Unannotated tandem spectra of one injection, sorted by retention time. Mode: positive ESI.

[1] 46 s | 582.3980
582.4053 100
561.3789 43
503.8219 35
579.3948 31
522.8576 27
279.1786 25
462.3112 24
116.1183 23
175.1310 23
100.0785 23

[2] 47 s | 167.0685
167.0677 100
120.0809 32
134.0429 23
88.9546 21
131.9553 21
148.9719 21
121.0781 18
120.9773 18
163.0116 16
84.9713 13

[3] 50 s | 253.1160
253.1176 100
139.0502 67
234.9547 53
156.9883 28
225.1560 23
124.0429 20
137.0240 20
231.0905 20
235.9458 20
216.9957 19

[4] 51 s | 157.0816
157.0818 100
133.9803 29
147.0647 27
110.0574 25
102.9696 21
121.0098 17

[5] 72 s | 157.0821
157.0823 100
141.0560 24
125.0232 18
139.1068 12

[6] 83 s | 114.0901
114.0900 100
97.0220 12

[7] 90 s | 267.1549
267.1538 100
245.0427 23
217.0519 20
172.1131 18
238.0418 16
214.9971 5
259.3104 5

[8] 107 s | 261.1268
261.1295 100
113.0567 17
244.1420 12
138.9984 11
245.1169 10
224.7646 9
202.1449 8
250.8685 6

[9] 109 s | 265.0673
265.0677 100
84.0429 43
189.1331 37
210.9195 33
178.9778 31
207.0990 30
248.9326 28
201.0396 27
193.0754 22
218.9923 19

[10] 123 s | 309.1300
309.1297 100
209.0491 16
248.1849 14
131.0457 13
218.1146 12
95.0486 12
140.0663 12
177.1017 12
156.0762 11
263.0816 11

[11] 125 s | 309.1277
309.1292 100
140.0711 26
305.6792 26
232.9437 23
261.9073 22
247.0851 22
248.9009 19
237.0743 19
149.0588 16
202.0090 16

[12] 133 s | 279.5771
268.0713 100
259.0662 29
204.0522 25
98.9715 24
182.0953 23
259.0438 23
239.1241 20
188.9988 18
263.0594 18
179.0259 17

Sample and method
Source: Homo sapiens
Instrument: maXis
Method: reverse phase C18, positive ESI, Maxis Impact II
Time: Week 5
Material: skin swab, armpit
Clinical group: healthy
Data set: Lululemon clothes study
Keywords: clothes, beauty
Accession: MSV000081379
